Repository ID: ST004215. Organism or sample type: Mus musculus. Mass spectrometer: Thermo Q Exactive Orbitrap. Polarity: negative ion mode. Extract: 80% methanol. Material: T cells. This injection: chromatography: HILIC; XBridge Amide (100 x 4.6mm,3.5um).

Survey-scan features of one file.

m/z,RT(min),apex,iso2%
127.001,8.51,6.4e4,-
164.959,8.51,4.8e4,-
141.011,8.51,4.6e4,-
116.106,8.51,3.2e4,-
152.046,8.51,2.4e4,-
118.041,8.51,1.9e4,-
65.014,8.54,4.0e5,-
116.068,8.54,7.1e4,-
384.088,8.54,4.2e4,-
92.026,8.54,2.3e4,-
245.043,8.57,2.2e5,-
362.106,8.57,1.2e5,-
159.030,8.57,5.2e4,-
173.057,8.57,3.9e4,-
400.062,8.57,3.6e4,-
335.068,8.57,3.3e4,-
163.080,8.57,3.0e4,-
137.044,8.57,2.7e4,-
214.049,8.57,2.7e4,-
234.098,8.57,2.0e4,-
200.056,8.60,8.3e4,-
419.171,8.60,3.6e4,-
132.030,8.60,3.0e4,-
143.083,8.60,1.9e4,-
165.019,8.62,2.7e5,-
192.034,8.62,1.1e5,-
325.095,8.62,4.9e4,-
117.069,8.62,4.1e4,-
152.047,8.62,3.1e4,-
249.113,8.62,2.4e4,-
371.137,8.65,6.7e4,-
175.061,8.65,4.2e4,-
124.017,8.65,3.5e4,-
212.090,8.65,3.2e4,-
104.043,8.65,2.9e4,-
189.077,8.65,2.6e4,-
130.051,8.68,4.1e5,-
124.012,8.68,2.8e5,76
124.011,8.68,2.0e5,107
116.076,8.68,8.3e4,-
124.013,8.68,7.4e4,-
537.007,8.68,7.0e4,-
124.024,8.68,6.0e4,-
123.993,8.68,4.7e4,-
119.039,8.68,3.3e4,-
129.061,8.68,3.2e4,-
396.019,8.68,3.1e4,-
368.981,8.68,3.0e4,-
223.982,8.68,3.0e4,-
195.087,8.68,3.0e4,-
138.056,8.68,2.9e4,-
164.079,8.68,2.9e4,-
580.972,8.68,2.6e4,-
131.076,8.68,2.5e4,-
334.081,8.68,2.1e4,-
206.010,8.71,3.3e5,-
271.004,8.71,3.3e5,-
125.007,8.71,2.3e5,-
499.051,8.71,9.6e4,-
89.034,8.71,8.8e4,-
133.014,8.71,7.9e4,-
130.104,8.71,5.4e4,-
558.990,8.71,4.4e4,-
411.993,8.71,3.7e4,-
154.087,8.71,3.6e4,-
662.024,8.71,3.0e4,-
119.031,8.71,3.0e4,-
116.086,8.71,2.1e4,-
187.051,8.71,2.1e4,-
221.984,8.74,3.8e5,-
124.003,8.74,2.6e5,-
125.004,8.74,1.1e5,-
124.044,8.74,1.0e5,-
124.023,8.74,6.8e4,-
433.974,8.74,6.6e4,-
123.997,8.74,6.2e4,-
288.974,8.74,5.9e4,-
198.088,8.74,5.1e4,-
123.991,8.74,4.8e4,-
521.033,8.74,4.6e4,-
574.964,8.74,3.8e4,-
123.009,8.74,3.5e4,-
179.083,8.74,3.4e4,-
596.945,8.74,2.9e4,-
303.987,8.74,2.7e4,-
273.000,8.74,2.7e4,-
418.001,8.74,2.5e4,-
303.083,8.74,2.4e4,-
114.070,8.74,2.3e4,-
141.056,8.74,2.2e4,-
130.107,8.74,2.1e4,-
304.071,8.77,2.7e5,-
159.066,8.77,1.7e5,-
124.152,8.77,1.6e5,-
123.864,8.77,5.6e4,-
241.012,8.77,5.6e4,-
130.070,8.77,5.0e4,-
449.948,8.77,3.9e4,-
205.072,8.77,3.0e4,-
130.243,8.79,2.0e5,-
88.936,8.79,2.0e5,-
208.083,8.79,1.3e5,-
89.015,8.79,7.4e4,-
241.093,8.79,7.4e4,-
114.184,8.79,6.3e4,-
123.972,8.79,3.5e4,-
233.154,8.79,3.2e4,-
207.051,8.79,2.8e4,-
183.963,8.79,2.6e4,-
169.992,8.79,2.5e4,-
215.104,8.79,2.0e4,-
130.083,8.82,1.9e5,-
89.003,8.82,7.9e4,-
297.243,8.82,3.2e4,-
244.067,8.82,3.2e4,-
157.070,8.82,2.9e4,-
114.051,8.82,2.8e4,-
199.097,8.82,2.3e4,-
114.060,8.85,8.6e4,-
114.052,8.85,8.2e4,-
326.111,8.85,7.8e4,-
211.001,8.85,7.5e4,-
369.121,8.85,4.6e4,-
166.996,8.85,4.2e4,-
114.089,8.85,4.0e4,-
242.052,8.85,3.6e4,-
116.105,8.85,3.3e4,-
114.062,8.85,3.1e4,-
174.077,8.85,2.7e4,-
130.957,8.85,1.8e4,-
175.025,8.88,2.8e5,-
212.033,8.88,2.4e5,-
196.059,8.88,1.8e5,-
167.021,8.88,7.6e4,-
294.119,8.88,7.2e4,-
182.970,8.88,4.3e4,-
158.912,8.88,3.9e4,-
113.061,8.88,3.5e4,-
210.044,8.88,2.8e4,-
138.030,8.88,2.5e4,-
295.140,8.88,2.3e4,-
192.088,8.88,2.0e4,-
120.038,8.91,2.1e5,-
85.030,8.91,1.1e5,-
114.023,8.91,3.8e4,-
115.053,8.91,3.7e4,-
143.035,8.93,2.0e5,-
113.024,8.93,1.8e5,-
88.937,8.93,1.7e5,-
117.015,8.93,1.6e5,-
297.083,8.93,1.4e5,-
286.060,8.93,1.2e5,-
129.932,8.93,1.1e5,-
116.886,8.93,9.0e4,-
337.054,8.93,5.2e4,-
269.087,8.93,5.1e4,-
113.929,8.93,3.9e4,-
114.024,8.93,2.9e4,-
156.986,8.93,2.8e4,-
129.032,8.93,2.7e4,-
117.004,8.93,2.6e4,-
204.033,8.93,2.6e4,-
203.083,8.93,2.1e4,-
99.009,8.96,2.8e5,-
89.034,8.96,6.4e4,-
145.041,8.96,3.0e4,-
242.176,8.96,2.5e4,-
89.013,8.96,2.4e4,-
116.038,8.96,2.4e4,-
234.098,8.96,2.3e4,-
173.046,8.99,1.9e4,-
198.114,8.99,1.8e4,-
89.002,9.02,1.6e5,-
130.047,9.02,9.2e4,-
165.019,9.02,8.8e4,-
195.077,9.02,2.6e4,-
321.080,9.02,2.1e4,-
128.052,9.02,1.7e4,-
159.992,9.05,2.4e4,-
111.009,9.08,9.8e4,-
127.001,9.08,8.9e4,-
218.033,9.08,4.6e4,-
158.995,9.08,4.6e4,-
119.030,9.08,3.1e4,-
116.106,9.08,2.6e4,-
282.252,9.08,1.8e4,-
166.051,9.08,1.8e4,-
117.056,9.11,2.0e5,-
141.011,9.11,5.6e4,-
108.902,9.11,4.0e4,-
138.056,9.11,2.4e4,-
162.031,9.11,2.2e4,-
223.109,9.11,1.9e4,-
83.050,9.11,1.8e4,-
320.997,9.11,1.8e4,-
89.113,9.14,2.6e5,-
218.067,9.14,1.3e5,-
294.960,9.14,2.4e4,-
157.197,9.14,2.4e4,-
129.209,9.14,2.2e4,-
